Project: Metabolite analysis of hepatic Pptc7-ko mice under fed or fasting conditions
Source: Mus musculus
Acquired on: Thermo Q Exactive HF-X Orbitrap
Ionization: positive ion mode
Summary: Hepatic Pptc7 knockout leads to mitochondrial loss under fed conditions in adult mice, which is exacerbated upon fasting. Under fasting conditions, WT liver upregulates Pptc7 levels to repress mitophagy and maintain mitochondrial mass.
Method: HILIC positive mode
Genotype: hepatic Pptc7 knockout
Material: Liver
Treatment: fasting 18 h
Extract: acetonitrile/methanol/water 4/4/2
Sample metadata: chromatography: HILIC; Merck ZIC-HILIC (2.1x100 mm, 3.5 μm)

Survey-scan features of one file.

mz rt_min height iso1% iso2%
137.065 0.03 5.8e5 - -
132.102 0.03 3.7e5 - -
128.107 0.11 5.3e5 - -
158.096 0.11 3.6e5 - -
166.097 0.12 5.4e5 - -
148.993 0.13 2.7e6 - -
141.913 0.13 3.2e5 - -
125.071 0.17 6.2e5 - -
164.967 0.18 3.9e5 - -
233.971 0.18 3.3e5 - -
463.851 0.18 2.4e5 - -
447.877 0.24 2.4e5 - -
165.113 0.25 4.8e5 - -
701.409 0.26 1.4e6 42 -
147.076 0.26 3.7e5 - -
143.081 0.26 3.5e5 - -
139.915 0.28 2.2e6 - -
146.019 0.28 2.1e6 - -
136.940 0.28 9.5e5 - -
453.167 0.28 5.5e5 26 -
123.941 0.30 2.2e6 - -
142.123 0.36 5.0e5 - -
190.020 0.36 2.9e5 - -
129.102 0.36 2.4e5 - -
123.055 0.37 1.0e6 - -
104.107 0.40 2.0e6 - -
694.495 0.41 8.6e5 45 -
475.297 0.42 3.2e6 33 -
415.211 0.42 1.8e6 - -
708.511 0.42 1.5e6 47 -
721.506 0.42 1.1e6 - -
492.323 0.42 9.3e5 - -
318.300 0.42 5.6e5 - -
680.480 0.44 2.4e6 - -
325.271 0.44 1.2e6 - -
872.769 0.45 9.9e5 65 -
896.768 0.45 9.4e5 67 -
898.784 0.45 8.6e5 60 -
870.753 0.45 6.4e5 49 -
920.768 0.45 6.0e5 - -
269.226 0.45 5.2e5 - -
894.753 0.45 5.0e5 - -
607.391 0.45 4.2e5 37 -
297.240 0.45 4.0e5 - -
944.768 0.45 3.9e5 - -
922.783 0.45 3.9e5 - -
130.086 0.45 3.7e5 - -
736.542 0.45 2.5e5 - -
144.982 0.46 3.1e6 - -
146.980 0.46 1.6e6 - -
385.178 0.46 1.4e6 - -
401.152 0.46 1.3e6 - -
426.204 0.46 8.8e5 - -
874.782 0.46 7.0e5 - -
614.484 0.46 4.1e5 - -
195.123 0.46 3.0e5 - -
336.311 0.47 3.1e6 - -
451.194 0.47 3.1e6 - -
504.321 0.47 1.4e6 - -
259.169 0.47 1.3e6 - -
122.096 0.48 3.1e6 - -
417.253 0.48 2.4e6 - -
208.079 0.48 1.9e6 - -
138.128 0.48 1.8e6 - -
427.245 0.48 1.5e6 - -
584.472 0.48 3.2e6 - -
392.775 0.48 2.6e6 - -
284.294 0.48 2.1e6 - -
96.158 0.48 1.9e6 - -
435.332 0.48 1.7e6 - -
507.272 0.49 3.2e6 - -
393.791 0.49 3.2e6 - -
505.411 0.49 2.8e6 - -
292.202 0.49 2.0e6 - -
96.156 0.49 1.6e6 - -
156.138 0.49 1.5e6 - -
256.263 0.50 2.4e6 - -
132.048 0.50 2.3e6 - -
178.032 0.50 2.1e6 - -
390.275 0.50 1.9e6 - -
319.299 0.51 2.9e6 - -
234.185 0.51 2.3e6 - -
617.405 0.52 2.7e6 - -
550.265 0.52 2.5e6 - -
98.752 0.52 1.4e6 - -
348.289 0.52 1.3e6 - -
414.657 0.53 3.2e6 - -
104.062 0.53 3.0e6 - -
106.065 0.53 2.9e6 - -
111.044 0.53 2.8e6 - -
528.270 0.53 2.6e6 - -
236.118 0.53 2.5e6 - -
456.217 0.53 2.4e6 - -
85.029 0.53 2.3e6 - -
277.107 0.53 2.2e6 - -
103.054 0.53 2.2e6 - -
279.122 0.53 2.1e6 - -
144.081 0.53 1.6e6 - -
115.054 0.53 1.5e6 - -
80.050 0.53 1.4e6 - -
145.101 0.53 1.3e6 - -
98.754 0.53 1.2e6 - -
394.329 0.53 2.4e6 - -
482.404 0.53 2.4e6 - -
83.050 0.53 2.0e6 - -
294.243 0.53 1.3e6 - -
167.993 0.53 1.2e6 - -
440.358 0.54 1.3e6 - -
238.216 0.55 3.3e6 - -
200.164 0.55 2.5e6 - -
197.153 0.55 1.3e6 - -
183.174 0.55 1.0e6 - -
270.242 0.55 9.0e5 - -
366.300 0.56 3.1e6 - -
624.389 0.56 2.2e6 41 -
242.175 0.56 1.7e6 - -
431.206 0.56 1.7e6 - -
81.070 0.56 1.6e6 - -
388.342 0.56 1.4e6 - -
282.204 0.56 1.2e6 - -
123.117 0.56 1.0e6 - -
111.092 0.56 5.7e5 - -
285.254 0.57 2.9e6 - -
328.231 0.57 2.7e6 - -
644.495 0.57 2.6e6 - -
210.185 0.57 2.5e6 - -
193.143 0.57 1.7e6 - -
179.143 0.57 1.5e6 - -
369.319 0.57 1.3e6 - -
172.133 0.57 1.3e6 - -
382.294 0.57 1.3e6 - -
364.284 0.57 1.3e6 - -
121.101 0.57 1.2e6 - -
732.546 0.57 1.1e6 - -
135.117 0.57 9.9e5 - -
125.096 0.57 9.0e5 - -
111.081 0.57 8.8e5 - -
115.076 0.57 6.1e5 - -
254.211 0.58 3.1e6 - -
252.157 0.58 2.9e6 - -
511.230 0.58 2.4e6 32 -
344.227 0.58 2.4e6 - -
482.294 0.58 2.0e6 - -
230.175 0.58 1.8e6 - -
500.304 0.58 1.8e6 - -
196.170 0.58 1.7e6 - -
254.248 0.58 1.6e6 - -
201.160 0.58 1.5e6 - -
232.137 0.58 1.3e6 - -
623.502 0.58 1.2e6 - -
161.132 0.58 8.8e5 - -
478.261 0.58 8.6e5 - -
522.286 0.58 8.6e5 - -
601.518 0.58 8.0e5 - -
238.178 0.58 7.8e5 - -
527.204 0.58 6.2e5 - -
256.175 0.59 2.7e6 - -
283.175 0.59 2.7e6 - -
279.204 0.59 2.6e6 - -
393.209 0.59 2.5e6 - -
742.536 0.59 2.4e6 43 -
767.540 0.59 2.4e6 - -
361.273 0.59 2.1e6 - -
365.157 0.59 1.7e6 - -
432.280 0.59 1.6e6 - -
539.284 0.59 1.5e6 - -
536.265 0.59 1.5e6 - -
476.306 0.59 1.2e6 - -
299.149 0.59 1.0e6 - -
414.174 0.59 1.0e6 - -
523.335 0.59 7.2e5 - -
403.293 0.59 6.5e5 - -
475.328 0.59 6.3e5 - -
349.183 0.59 2.5e6 - -
75.045 0.59 9.1e5 - -
716.522 0.60 2.8e6 39 15
381.218 0.60 7.6e5 - -
355.182 0.60 7.4e5 - -
643.285 0.60 4.9e5 - -
140.068 0.60 3.2e5 - -
558.247 0.60 2.5e5 - -
369.161 0.61 1.8e6 - -
339.171 0.61 1.7e6 15 -
560.263 0.61 1.6e6 25 -
744.553 0.61 1.0e6 49 -
858.524 0.61 9.5e5 46 -
814.533 0.61 9.3e5 43 -
337.104 0.61 6.2e5 - -
223.141 0.61 6.2e5 - -
834.529 0.61 5.9e5 53 -
445.339 0.61 5.7e5 - -
212.149 0.61 5.7e5 - -
852.400 0.61 4.2e5 - -
288.154 0.61 3.9e5 - -
784.512 0.61 3.6e5 - -
735.334 0.61 3.4e5 - -
812.445 0.61 3.4e5 - -
395.167 0.61 3.3e5 - -
539.329 0.61 3.1e5 - -
355.193 0.61 2.9e5 - -
562.444 0.61 2.6e5 - -
332.331 0.62 3.1e6 25 -
553.256 0.62 2.7e6 41 12
318.300 0.62 2.4e6 16 -
210.079 0.62 2.1e6 - -
277.105 0.62 1.6e6 - -
375.168 0.62 1.3e6 19 -
233.078 0.62 1.2e6 - -
256.300 0.62 9.2e5 - -
346.331 0.62 7.1e5 - -
243.120 0.62 5.3e5 - -
284.972 0.62 4.4e5 - -
270.315 0.62 4.2e5 - -
360.362 0.62 3.7e5 - -
374.363 0.62 3.3e5 - -
222.005 0.62 3.3e5 - -
257.179 0.62 3.1e5 - -
186.995 0.63 2.4e6 - -
789.522 0.63 8.8e5 - -
832.583 0.63 8.3e5 69 -
376.318 0.63 7.3e5 - -
834.599 0.63 6.6e5 62 -
316.212 0.63 5.4e5 - -
248.038 0.63 4.5e5 - -
829.553 0.63 4.4e5 - -
362.326 0.63 3.9e5 - -
456.168 0.63 3.0e5 - -
289.293 0.63 2.6e5 - -
854.567 0.63 2.6e5 - -
181.028 0.64 2.1e6 - -
762.505 0.64 1.9e6 50 -
165.051 0.64 1.3e6 - -
268.998 0.64 1.0e6 - -
284.200 0.64 7.5e5 - -
810.599 0.64 6.6e5 36 -
804.551 0.64 4.7e5 56 -
222.055 0.64 4.1e5 - -
189.052 0.64 3.9e5 - -
199.999 0.65 2.4e6 - -
199.001 0.65 5.5e5 - -
830.495 0.65 3.4e5 - -
200.997 0.65 2.6e5 - -
102.034 0.65 2.6e5 - -
354.190 0.66 3.1e6 - -
569.230 0.66 2.6e6 - -
107.967 0.66 2.2e6 - -
807.572 0.66 1.9e6 49 -
788.518 0.66 1.8e6 - -
138.128 0.66 1.4e6 - -
812.514 0.66 1.1e6 55 -
202.969 0.66 8.1e5 - -
828.550 0.66 7.9e5 - -
256.263 0.66 7.5e5 - -
589.327 0.66 7.0e5 50 -
808.481 0.66 6.5e5 67 -
390.298 0.66 6.2e5 - -
123.031 0.66 4.5e5 - -
370.164 0.66 4.4e5 - -
646.371 0.66 4.4e5 - -
802.477 0.66 4.2e5 59 -
810.500 0.66 4.1e5 - -
268.152 0.66 4.0e5 - -
830.565 0.66 4.0e5 65 -
480.244 0.66 3.8e5 - -
118.123 0.66 3.3e5 - -
760.487 0.66 3.0e5 - -
571.232 0.66 3.0e5 - -
242.284 0.66 2.4e5 - -
499.447 0.66 2.3e5 - -
460.269 0.67 2.9e6 31 -
421.317 0.67 1.6e6 25 -
738.505 0.67 1.3e6 40 -
712.300 0.67 1.2e6 37 -
120.966 0.67 1.2e6 - -
653.321 0.67 9.3e5 - -
502.279 0.67 6.9e5 - -
783.572 0.67 5.6e5 35 -
174.938 0.67 3.8e5 - -
218.943 0.67 3.7e5 - -
745.408 0.67 3.7e5 - -
784.484 0.67 3.3e5 - -
391.142 0.67 2.7e5 - -
449.348 0.67 2.5e5 - -
122.966 0.68 2.4e6 - -
79.990 0.68 1.5e6 - -
164.074 0.68 1.4e6 - -
199.991 0.68 1.0e6 - -
79.042 0.68 6.9e5 - -
123.146 0.70 6.8e5 - -
237.123 0.70 2.7e5 - -
446.253 0.71 1.4e6 - -
654.325 0.71 3.4e5 - -
638.346 0.71 2.7e5 - -
499.310 0.71 2.7e5 - -
708.511 0.72 1.0e6 43 -
528.270 0.72 6.6e5 32 -
694.495 0.72 5.7e5 59 -
285.199 0.72 4.9e5 - -
489.318 0.72 4.3e5 47 -
724.526 0.72 3.5e5 35 -
960.541 0.72 3.3e5 73 -
123.391 0.73 1.2e6 - -
122.722 0.73 1.2e6 - -
993.650 0.73 2.9e5 70 -
498.307 0.73 6.9e5 - -
123.080 0.73 4.9e5 - -
447.257 0.73 4.2e5 - -
556.442 0.73 2.9e5 - -
787.507 0.74 2.6e6 - -
270.217 0.74 3.3e5 - -
300.700 0.74 2.7e5 - -
599.390 0.75 1.1e6 35 -
146.117 0.75 1.1e6 - -
407.301 0.75 7.9e5 - -
550.265 0.75 3.7e5 - -
324.225 0.77 1.1e6 - -
259.202 0.77 5.5e5 - -
132.102 0.77 3.6e5 - -
184.060 0.77 3.0e5 - -
136.940 0.78 7.4e5 - -
247.115 0.78 3.7e5 - -
272.041 0.78 3.5e5 - -
205.944 0.78 2.8e5 - -
352.245 0.78 2.5e5 - -
540.446 0.78 2.5e5 - -
294.023 0.79 4.6e5 - -
727.465 0.79 3.2e5 - -
172.133 0.79 2.4e5 - -
219.113 0.79 1.0e6 - -
163.086 0.80 5.1e5 - -
202.086 0.80 5.0e5 - -
122.722 0.81 7.5e5 - -
80.948 0.81 2.4e5 - -
721.506 0.82 1.2e6 62 -
659.390 0.82 9.4e5 42 -
253.121 0.82 8.3e5 - -
294.204 0.82 6.4e5 - -
726.461 0.82 6.3e5 - -
687.442 0.82 5.9e5 - -
907.631 0.82 5.2e5 - -
356.204 0.82 4.0e5 - -
460.378 0.82 3.5e5 - -
122.968 0.83 1.3e6 - -
620.438 0.83 9.7e5 36 -
233.078 0.83 8.3e5 - -
272.222 0.83 7.2e5 - -
284.183 0.83 5.9e5 - -
270.146 0.83 5.2e5 - -
179.143 0.83 4.7e5 - -
610.300 0.83 3.8e5 - -
446.362 0.83 3.4e5 - -
161.132 0.83 2.6e5 - -
916.617 0.83 2.6e5 - -
337.273 0.83 2.6e5 - -
200.997 0.83 2.4e5 - -
196.097 0.84 2.7e6 11 -
232.190 0.84 1.2e6 - -
196.169 0.84 5.4e5 - -
262.201 0.84 3.2e5 - -
129.102 0.84 2.7e5 - -
197.153 0.84 2.5e5 - -
223.141 0.85 1.1e6 - -
138.091 0.86 1.2e6 - -
248.038 0.86 6.8e5 - -
117.066 0.86 6.7e5 - -
226.056 0.86 2.7e5 - -
139.123 0.86 2.5e5 - -
108.056 0.87 1.7e6 - -
123.391 0.87 6.5e5 - -
168.123 0.87 3.7e5 - -
231.170 0.87 2.6e5 - -
277.104 0.88 1.3e6 - -
125.071 0.88 1.2e6 - -
79.042 0.88 1.0e6 - -
97.040 0.88 5.7e5 - -
122.362 0.88 5.2e5 - -
123.755 0.88 4.2e5 - -
397.219 0.88 3.9e5 - -
78.034 0.88 3.5e5 - -
80.050 0.89 2.5e6 7 -
119.061 0.89 1.7e6 - -
317.280 0.89 6.6e5 - -
96.045 0.89 4.2e5 - -
301.119 0.89 3.3e5 - -
928.618 0.90 8.0e5 76 -
362.210 0.90 3.8e5 - -
314.176 0.91 1.5e6 - -
97.040 0.91 1.0e6 - -
335.199 0.91 6.2e5 - -
292.194 0.91 5.7e5 - -
270.167 0.91 5.7e5 - -
243.120 0.91 4.8e5 - -
384.192 0.91 3.9e5 - -
248.185 0.91 3.8e5 - -
739.508 0.91 3.6e5 - -
238.165 0.91 3.0e5 - -
365.157 0.92 2.4e6 20 -
143.081 0.92 5.9e5 - -
89.071 0.92 3.5e5 - -
381.131 0.92 3.2e5 - -
